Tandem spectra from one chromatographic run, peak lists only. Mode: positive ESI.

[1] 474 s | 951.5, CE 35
<x>530.0 531.4 703.3 789.5 794.1 805.5 822.6 844.2 853.0 875.0 901.3 907.6 919.3 933.6</x>
<y>8.9 10.8 9.5 54.8 13.4 23.7 15.0 8.6 19.8 13.9 11.4 8.0 100.0 48.7</y>

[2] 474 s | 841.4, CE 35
<x>464.3 508.2 522.2 643.2 647.2 652.4 661.2 679.1 684.2 773.1 791.3 809.2 823.2</x>
<y>2.1 2.9 4.9 4.7 26.0 2.5 2.9 100.0 6.7 3.6 5.2 30.0 5.2</y>

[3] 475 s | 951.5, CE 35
<x>692.7 707.6 734.5 788.5 789.2 810.5 831.6 852.2 873.3 907.3 915.2 917.6 919.4 933.5</x>
<y>15.1 22.3 13.9 11.2 23.0 12.4 12.6 49.4 11.2 22.9 15.3 23.9 100.0 51.2</y>

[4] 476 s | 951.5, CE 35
<x>722.4 758.2 772.4 778.5 790.1 790.7 823.3 898.4 902.5 907.7 908.6 915.7 920.1 934.3</x>
<y>24.7 18.5 32.2 18.2 46.1 17.5 69.1 21.4 25.0 17.6 28.4 30.5 90.3 100.0</y>

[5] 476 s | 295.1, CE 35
<x>96.9 115.0 127.0 145.1 163.0 196.0 222.9 240.3 241.1 258.4 259.1 276.5 277.3 278.1</x>
<y>14.9 50.6 16.6 14.8 27.7 35.9 17.8 28.6 38.8 29.8 100.0 12.9 71.7 67.5</y>

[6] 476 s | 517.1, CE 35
<x>337.1 499.1</x>
<y>2.0 100.0</y>

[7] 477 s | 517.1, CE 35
<x>337.2 499.1</x>
<y>2.4 100.0</y>

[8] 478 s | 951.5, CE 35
<x>644.4 693.3 725.1 753.1 774.5 789.3 874.8 878.1 901.3 907.0 917.4 919.4 933.4 934.8</x>
<y>16.5 28.7 22.0 17.2 30.9 69.4 14.8 37.2 20.5 29.7 45.2 25.8 100.0 18.9</y>

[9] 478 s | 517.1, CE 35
<x>283.3 389.1 414.7 427.6 436.6 500.1 509.0</x>
<y>2.3 3.1 2.9 2.2 8.9 100.0 15.4</y>

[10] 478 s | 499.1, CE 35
<x>145.1 163.0 319.1 337.1</x>
<y>4.6 89.1 100.0 2.5</y>

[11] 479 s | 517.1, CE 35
<x>337.1 499.1</x>
<y>2.4 100.0</y>

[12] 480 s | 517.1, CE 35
<x>283.1 319.0 415.3 436.7 447.0 500.1 501.9 509.0</x>
<y>9.0 2.0 3.2 6.0 2.1 100.0 2.6 11.5</y>

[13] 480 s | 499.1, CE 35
<x>145.1 163.0 319.1 337.2</x>
<y>5.4 96.2 100.0 2.5</y>

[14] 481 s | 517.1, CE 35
<x>499.0</x>
<y>100.0</y>

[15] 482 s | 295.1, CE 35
<x>97.0 115.0 127.0 133.0 145.0 163.0 216.8 223.0 240.8 258.2 259.0 276.5 277.1 278.1</x>
<y>11.2 40.1 10.1 5.9 15.0 25.4 6.8 9.2 50.3 15.7 100.0 5.9 22.5 8.9</y>

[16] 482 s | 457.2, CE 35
<x>133.2 149.2 151.1 163.0 165.2 191.2 209.1 295.1 324.9 376.0 420.6 421.2 438.3 439.0</x>
<y>4.4 3.5 8.3 2.5 9.2 20.3 100.0 23.8 13.2 3.1 3.3 15.0 7.8 57.1</y>

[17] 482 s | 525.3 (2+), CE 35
<x>343.3 363.1 414.6 434.7 435.5 444.0 452.5 455.6 461.2 481.3 489.2 507.0 515.9 576.5</x>
<y>6.4 12.5 6.7 13.5 10.7 36.0 7.2 7.6 15.5 9.2 11.8 26.8 25.5 100.0</y>

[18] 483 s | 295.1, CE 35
<x>96.9 115.1 126.9 132.9 145.0 162.9 216.9 223.0 239.4 240.4 241.1 258.9 277.1 278.1</x>
<y>10.3 33.4 10.1 4.8 11.0 19.9 4.4 7.8 6.0 28.4 19.7 100.0 25.7 4.2</y>

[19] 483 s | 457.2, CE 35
<x>149.1 151.1 165.2 191.2 193.2 209.1 295.0 325.1 421.1 439.0</x>
<y>3.0 12.6 7.8 6.2 4.5 100.0 8.1 3.8 5.9 17.4</y>

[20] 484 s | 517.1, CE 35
<x>337.1 435.3 435.9 499.1</x>
<y>2.0 5.8 3.8 100.0</y>

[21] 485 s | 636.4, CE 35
<x>547.4 576.4 618.4</x>
<y>6.8 100.0 3.5</y>

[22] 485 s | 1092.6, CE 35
<x>1032.5 1074.7</x>
<y>100.0 6.9</y>

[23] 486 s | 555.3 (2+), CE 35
<x>295.0 324.9 373.1 456.6 465.1 474.4 511.4 523.4 536.3 537.4 538.4 546.3 636.4 1064.5</x>
<y>11.2 3.9 5.7 3.4 4.0 13.8 4.2 3.3 3.9 8.8 4.6 2.9 100.0 9.9</y>

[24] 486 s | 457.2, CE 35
<x>149.2 151.2 165.2 191.1 193.2 209.1 295.1 325.0 421.2 439.0</x>
<y>3.2 12.5 8.4 3.2 4.7 100.0 5.6 3.4 4.7 4.6</y>

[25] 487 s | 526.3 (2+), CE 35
<x>294.9 327.4 416.4 445.6 457.0 482.2 490.0 494.2 507.9 508.6 509.4 517.2 517.9 578.5</x>
<y>8.6 6.6 15.2 40.7 14.8 10.3 5.6 11.4 5.3 17.4 4.8 17.0 6.9 100.0</y>

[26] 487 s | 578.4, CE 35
<x>255.2 560.5 561.5</x>
<y>12.2 100.0 6.8</y>

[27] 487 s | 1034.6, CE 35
<x>398.4 416.4 578.5 872.6 902.6 1016.6 1017.7</x>
<y>3.9 8.3 5.9 2.1 6.7 100.0 4.2</y>

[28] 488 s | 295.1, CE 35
<x>97.0 115.0 127.1 133.0 145.0 163.0 216.9 222.9 239.2 240.7 258.5 259.1 276.4 277.1</x>
<y>15.7 56.4 16.4 9.9 19.8 32.8 5.8 14.4 2.2 80.2 48.0 100.0 2.9 15.8</y>

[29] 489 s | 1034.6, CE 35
<x>398.4 416.4 578.5 872.6 902.6 1016.6 1017.6</x>
<y>3.5 7.6 5.8 2.7 6.6 100.0 4.6</y>

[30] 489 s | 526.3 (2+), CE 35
<x>294.9 306.3 371.5 388.6 445.1 456.6 476.3 482.1 483.1 494.1 508.3 517.4 578.5 745.2</x>
<y>10.0 16.8 6.7 7.9 33.7 12.3 7.5 10.5 5.6 9.2 15.5 13.8 100.0 8.8</y>

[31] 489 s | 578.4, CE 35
<x>255.2 560.5 561.5</x>
<y>11.6 100.0 8.4</y>

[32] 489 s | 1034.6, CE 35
<x>398.4 399.4 416.4 417.4 578.6 579.5 873.6 902.6 903.6 1016.6 1017.6 1018.7</x>
<y>3.6 2.6 6.5 4.2 3.4 4.1 2.6 4.3 6.7 43.5 100.0 2.2</y>

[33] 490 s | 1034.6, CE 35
<x>398.4 416.5 578.6 872.5 902.6 1016.6 1017.6</x>
<y>3.5 7.4 5.9 2.2 6.7 100.0 4.4</y>

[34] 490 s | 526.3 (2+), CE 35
<x>306.3 324.9 371.3 416.4 445.4 457.1 461.7 482.3 494.1 508.5 517.4 578.5 744.3 868.5</x>
<y>29.4 6.3 5.6 13.0 17.8 12.9 8.1 6.6 6.0 8.6 18.1 100.0 6.6 5.9</y>

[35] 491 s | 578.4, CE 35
<x>255.2 560.5 561.5</x>
<y>12.8 100.0 7.6</y>

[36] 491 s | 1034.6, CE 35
<x>398.4 399.5 416.5 417.5 578.6 579.6 873.6 902.6 903.6 1016.6 1017.6</x>
<y>2.9 2.4 7.1 4.8 3.4 3.8 2.2 3.2 6.2 36.6 100.0</y>

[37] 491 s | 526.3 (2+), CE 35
<x>295.0 306.1 308.1 371.4 412.9 416.3 445.2 453.1 456.7 494.2 508.4 578.4 744.2 964.4</x>
<y>13.6 36.4 4.8 13.0 7.6 16.4 31.4 5.8 5.5 6.8 13.8 100.0 9.0 4.6</y>

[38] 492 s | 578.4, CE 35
<x>255.2 560.5 561.5</x>
<y>12.9 100.0 8.8</y>

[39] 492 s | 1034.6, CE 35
<x>398.5 416.4 578.5 902.6 1016.6 1017.7</x>
<y>4.4 7.9 5.5 7.4 100.0 4.6</y>

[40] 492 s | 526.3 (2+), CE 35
<x>294.9 306.2 325.0 416.4 445.3 456.2 456.9 508.4 578.5 579.6</x>
<y>9.9 4.3 3.7 11.3 3.4 3.0 7.7 2.3 100.0 28.7</y>

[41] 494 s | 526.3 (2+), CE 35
<x>295.1 306.3 324.9 416.5 445.3 456.6 466.2 501.5 507.9 509.0 517.5 518.3 578.5 744.3</x>
<y>12.4 21.3 4.2 6.8 14.2 7.0 5.2 5.3 8.1 3.4 6.8 3.1 100.0 5.4</y>

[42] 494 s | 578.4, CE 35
<x>255.2 560.5 561.5</x>
<y>12.9 100.0 8.1</y>

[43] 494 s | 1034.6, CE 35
<x>398.4 416.4 578.5 872.6 902.7 1016.7 1017.6</x>
<y>4.3 10.4 6.1 2.7 6.9 100.0 3.9</y>

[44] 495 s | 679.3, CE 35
<x>401.3 464.3 490.2 508.1 522.2 603.3 611.3 619.3 629.2 643.2 647.3 661.2</x>
<y>3.8 11.1 8.1 7.5 39.0 4.2 4.5 4.0 11.4 16.7 100.0 5.9</y>

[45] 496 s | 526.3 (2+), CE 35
<x>294.8 306.2 324.6 361.1 372.2 416.5 445.0 456.6 461.5 494.3 508.3 509.3 517.0 578.5</x>
<y>8.5 12.7 4.6 14.7 3.9 12.6 13.3 8.9 9.2 8.4 19.7 4.9 5.4 100.0</y>

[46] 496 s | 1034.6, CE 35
<x>398.5 416.5 578.5 872.5 902.5 1016.5 1017.6</x>
<y>4.6 9.2 6.4 2.6 8.2 100.0 4.2</y>

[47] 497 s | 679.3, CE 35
<x>401.2 464.2 490.3 508.1 522.1 603.3 611.3 619.2 629.2 643.3 647.2 661.1</x>
<y>3.5 10.9 8.1 8.7 31.2 3.7 4.1 3.7 11.0 10.0 100.0 3.8</y>

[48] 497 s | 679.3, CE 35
<x>464.3 465.4 490.2 491.2 508.1 509.1 522.2 523.2 604.3 629.4 630.2 644.2 647.2 648.3</x>
<y>6.2 9.0 5.0 6.9 5.2 6.6 15.7 27.3 4.1 4.6 9.8 9.2 35.6 100.0</y>

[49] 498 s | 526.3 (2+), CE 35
<x>260.3 294.9 306.2 361.2 371.4 436.0 445.1 451.2 461.2 493.7 494.4 508.1 509.2 578.6</x>
<y>8.3 10.9 13.6 48.4 25.4 9.7 28.8 10.2 6.3 8.9 23.9 53.6 9.1 100.0</y>

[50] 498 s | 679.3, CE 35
<x>401.2 464.3 490.2 508.1 522.1 603.2 611.2 619.3 629.2 643.2 647.2 661.1</x>
<y>3.1 11.4 7.7 9.2 30.6 4.4 3.9 2.3 9.5 8.3 100.0 3.9</y>

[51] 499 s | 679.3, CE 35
<x>464.3 465.3 491.2 508.2 509.1 522.2 523.2 612.3 629.7 630.3 644.2 647.4 648.3 662.2</x>
<y>5.3 9.7 8.4 4.0 6.3 12.7 28.8 4.2 4.1 9.9 9.4 25.8 100.0 5.1</y>

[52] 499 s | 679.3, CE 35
<x>465.3 466.2 492.2 510.1 522.3 523.3 524.2 613.2 631.4 645.3 647.4 648.5 649.3 663.2</x>
<y>5.4 7.7 5.7 5.6 5.9 14.8 22.3 4.5 11.3 9.0 4.7 31.6 100.0 5.2</y>

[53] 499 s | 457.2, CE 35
<x>163.1 173.2 191.1 209.1 295.1 324.9 367.1 395.2 413.2 420.5 421.2 438.4 439.1 448.0</x>
<y>2.7 2.8 39.0 100.0 13.4 7.2 3.3 2.8 3.5 4.7 16.1 11.8 68.8 5.2</y>

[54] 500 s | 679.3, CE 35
<x>401.2 464.3 490.2 508.1 522.2 603.2 611.3 619.2 629.2 643.3 647.2 661.1</x>
<y>4.1 9.8 7.5 8.2 29.6 3.5 3.8 3.2 10.2 8.0 100.0 3.7</y>

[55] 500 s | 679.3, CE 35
<x>464.3 465.4 490.4 491.4 509.1 522.2 523.2 604.3 612.2 630.3 644.3 647.2 648.3 662.2</x>
<y>5.2 7.2 3.6 5.8 6.7 10.5 25.5 3.5 4.0 10.0 7.1 17.6 100.0 3.9</y>

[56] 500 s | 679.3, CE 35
<x>465.2 466.3 491.3 509.1 522.3 523.3 524.2 630.5 631.3 644.3 645.2 647.6 648.3 649.3</x>
<y>9.9 7.6 7.2 8.0 12.5 28.7 22.7 9.9 9.3 9.8 10.1 17.1 90.6 100.0</y>

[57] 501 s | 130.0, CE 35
<x>84.0 85.9 102.0</x>
<y>100.0 2.1 2.5</y>

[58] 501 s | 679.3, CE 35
<x>401.2 464.2 490.2 508.2 522.1 603.4 611.4 619.3 629.2 643.2 647.3 661.1</x>
<y>3.7 11.2 7.3 7.9 29.5 4.0 4.0 3.9 10.6 8.6 100.0 3.5</y>

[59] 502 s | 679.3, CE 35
<x>464.2 465.4 490.2 491.3 509.1 522.2 523.2 604.3 620.3 630.1 644.3 647.4 648.3 662.3</x>
<y>3.6 8.9 3.4 7.3 7.2 10.7 25.7 4.9 6.7 12.3 6.8 18.5 100.0 4.3</y>

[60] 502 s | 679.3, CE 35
<x>465.3 466.4 492.2 510.0 522.4 523.4 524.2 620.4 621.5 631.3 645.4 648.5 649.3 663.2</x>
<y>5.7 7.4 6.4 5.8 5.2 16.5 20.6 8.5 13.7 10.2 9.1 23.1 100.0 5.7</y>

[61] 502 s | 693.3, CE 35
<x>401.3 478.2 504.2 522.0 536.2 601.2 617.3 625.2 633.2 643.2 657.2 661.2 675.2</x>
<y>2.1 10.2 8.8 8.5 45.4 6.7 2.9 3.4 19.0 10.5 6.8 100.0 6.8</y>

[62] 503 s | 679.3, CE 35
<x>401.3 464.3 490.2 508.1 522.2 603.2 611.2 619.2 629.2 643.1 647.2 661.2</x>
<y>3.5 9.7 7.6 9.2 29.0 3.6 4.2 4.4 10.5 8.3 100.0 3.2</y>

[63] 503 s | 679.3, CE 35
<x>464.3 465.3 490.3 508.0 509.2 522.1 523.3 620.4 629.3 630.3 643.3 644.3 647.2 648.2</x>
<y>8.7 9.0 7.3 9.4 7.2 28.8 27.1 24.8 8.7 8.6 7.6 9.2 83.8 100.0</y>

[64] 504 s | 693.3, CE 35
<x>401.3 478.3 504.2 522.0 536.2 601.2 617.2 625.3 633.2 643.2 657.1 661.3 675.3</x>
<y>2.7 10.9 8.5 8.4 45.2 8.4 3.1 3.5 20.3 10.1 7.2 100.0 6.3</y>

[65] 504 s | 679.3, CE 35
<x>465.3 466.3 491.5 510.2 522.2 523.2 524.3 605.3 620.5 621.5 631.3 645.2 649.1 663.3</x>
<y>3.4 6.2 3.2 5.4 4.0 9.6 20.3 3.2 27.1 39.3 9.8 6.5 100.0 5.6</y>

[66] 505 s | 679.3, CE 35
<x>401.3 464.2 490.3 508.0 522.1 587.3 603.3 611.3 619.1 629.3 643.2 647.2 661.2</x>
<y>3.5 11.1 7.6 8.6 30.1 2.0 3.4 4.1 4.5 10.4 8.5 100.0 3.6</y>

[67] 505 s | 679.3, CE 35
<x>464.2 465.3 490.2 508.1 509.1 522.2 523.2 620.4 629.2 630.3 643.2 644.3 647.3 648.2</x>
<y>10.9 9.5 8.7 8.4 7.8 36.5 26.3 35.7 9.0 11.7 9.0 9.2 100.0 97.2</y>

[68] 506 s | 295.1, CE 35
<x>97.0 115.0 127.1 132.9 145.1 162.9 216.9 222.8 239.3 240.1 240.9 258.9 277.1 278.2</x>
<y>11.0 28.8 10.0 7.2 12.1 25.8 8.7 7.9 5.5 11.4 41.7 100.0 51.6 4.9</y>

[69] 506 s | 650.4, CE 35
<x>255.3 273.2 340.4 399.4 428.3 435.2 470.3 488.3 561.3 576.5 590.5 608.4 621.2 632.4</x>
<y>87.5 29.6 5.5 8.6 5.1 39.0 15.7 29.5 9.4 9.5 34.9 100.0 7.3 20.3</y>

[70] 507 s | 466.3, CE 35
<x>137.1 145.0 154.0 163.0 216.9 223.1 240.9 258.9 276.9 294.9 299.0 312.8 317.1 330.0</x>
<y>7.2 3.8 3.6 7.5 9.9 3.7 11.8 38.8 15.6 100.0 2.3 5.1 14.4 18.6</y>

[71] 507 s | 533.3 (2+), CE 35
<x>165.2 191.3 207.1 209.1 295.1 325.0 353.2 371.2 430.4 452.2 487.1 515.0 515.6 592.6</x>
<y>12.1 43.8 7.5 9.3 13.6 6.2 14.2 60.4 7.3 10.5 16.7 8.2 9.8 100.0</y>

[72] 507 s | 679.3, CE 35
<x>401.3 464.2 490.2 508.1 522.1 587.3 603.4 611.2 619.3 629.3 643.2 647.2 661.2</x>
<y>3.5 11.5 8.5 7.9 30.4 2.1 4.4 3.9 3.9 9.5 9.2 100.0 4.3</y>

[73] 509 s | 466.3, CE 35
<x>137.1 145.1 163.0 217.0 222.9 240.9 258.9 277.0 294.9 312.7 317.1 330.0</x>
<y>7.5 3.6 7.5 6.9 2.9 11.4 36.4 16.2 100.0 4.0 13.4 17.9</y>

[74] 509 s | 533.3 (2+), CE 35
<x>165.1 191.2 193.2 207.2 209.1 267.3 294.7 353.2 371.2 452.0 487.1 497.3 515.2 592.5</x>
<y>11.9 55.6 12.5 8.9 25.1 7.6 7.3 33.4 100.0 22.0 17.1 8.1 28.2 59.6</y>

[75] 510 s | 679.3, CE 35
<x>401.3 464.3 490.3 508.1 522.1 603.2 611.2 619.1 629.2 643.2 647.2 661.2</x>
<y>3.8 12.2 7.9 10.5 30.2 3.4 3.6 3.4 10.2 9.6 100.0 4.6</y>

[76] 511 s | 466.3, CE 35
<x>137.1 145.0 163.0 198.9 217.0 223.0 241.0 258.9 276.8 294.9 312.9 317.2 330.0 448.2</x>
<y>9.4 4.8 6.2 3.5 10.6 4.7 10.5 39.6 17.4 100.0 4.9 16.7 18.5 3.7</y>

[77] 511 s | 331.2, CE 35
<x>210.2 285.2 314.1</x>
<y>100.0 2.5 15.1</y>

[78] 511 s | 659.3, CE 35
<x>303.2 506.1 627.2</x>
<y>3.6 4.3 100.0</y>

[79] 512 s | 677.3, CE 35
<x>339.0 359.3 462.1 488.3 515.5 520.3 522.2 587.1 594.3 641.3 644.7 645.3 659.2 668.6</x>
<y>4.9 6.5 7.8 8.5 9.8 23.9 10.7 7.6 4.9 7.7 24.1 60.9 100.0 7.5</y>

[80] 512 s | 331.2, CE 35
<x>210.2 285.2 314.2</x>
<y>100.0 2.2 14.7</y>

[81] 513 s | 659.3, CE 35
<x>303.2 506.3 627.2</x>
<y>4.0 4.1 100.0</y>

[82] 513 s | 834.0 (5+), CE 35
<x>804.6 806.0 808.0 811.5 981.1 985.8 989.4 1005.4 1006.5 1009.3 1009.9 1014.1 1017.0 1302.8</x>
<y>2.5 4.5 7.9 11.5 2.2 16.6 10.8 5.2 4.4 6.3 16.3 100.0 5.3 3.9</y>

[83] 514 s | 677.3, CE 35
<x>411.2 422.6 497.4 514.9 520.3 521.3 530.3 601.5 627.3 633.5 641.2 645.1 649.3 659.1</x>
<y>7.9 7.6 18.9 24.0 12.5 15.6 9.3 10.8 16.0 8.0 11.7 75.9 10.9 100.0</y>

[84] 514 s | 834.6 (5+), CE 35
<x>806.2 808.1 811.6 981.4 985.9 989.5 1005.7 1006.6 1007.5 1009.9 1013.6 1014.2 1017.2 1303.1</x>
<y>3.2 7.7 9.6 3.3 16.7 9.4 4.6 4.2 2.5 16.3 2.9 100.0 5.0 3.1</y>

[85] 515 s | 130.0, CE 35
<x>84.0 86.0 101.9</x>
<y>100.0 2.7 2.7</y>

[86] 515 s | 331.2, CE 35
<x>210.2 285.2 313.2 314.2</x>
<y>100.0 2.8 3.1 14.6</y>

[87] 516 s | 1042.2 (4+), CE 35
<x>1005.3 1007.2 1009.7 1014.1 1264.3 1297.1 1302.9 1313.6 1314.2 1340.1 1341.3 1345.8 1351.1 1351.8</x>
<y>11.9 6.8 32.0 100.0 7.8 8.2 17.9 13.3 23.1 8.4 26.1 16.5 9.0 96.0</y>

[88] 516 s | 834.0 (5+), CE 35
<x>802.6 805.8 808.0 811.5 981.6 985.8 989.3 1005.0 1005.6 1006.4 1009.8 1014.1 1017.1 1303.0</x>
<y>3.4 4.2 6.3 10.2 3.6 16.6 9.8 3.2 4.5 3.2 19.4 100.0 6.5 5.2</y>

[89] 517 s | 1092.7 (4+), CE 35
<x>1053.3 1055.7 1056.3 1057.7 1060.3 1064.8 1375.7 1380.9 1381.7 1407.4 1413.2 1413.8 1418.7 1419.4</x>
<y>9.5 9.6 7.6 13.0 30.9 32.0 11.9 9.7 31.9 5.2 12.8 11.1 14.5 100.0</y>

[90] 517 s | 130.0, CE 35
<x>83.9 86.0 102.0</x>
<y>100.0 2.3 2.7</y>

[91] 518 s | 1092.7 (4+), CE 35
<x>1036.0 1048.7 1053.2 1055.7 1057.4 1060.1 1064.4 1343.5 1364.5 1375.4 1381.1 1413.0 1418.3 1418.9</x>
<y>5.0 5.5 11.2 15.7 12.8 23.8 24.6 4.1 5.5 11.0 45.2 23.3 9.8 100.0</y>

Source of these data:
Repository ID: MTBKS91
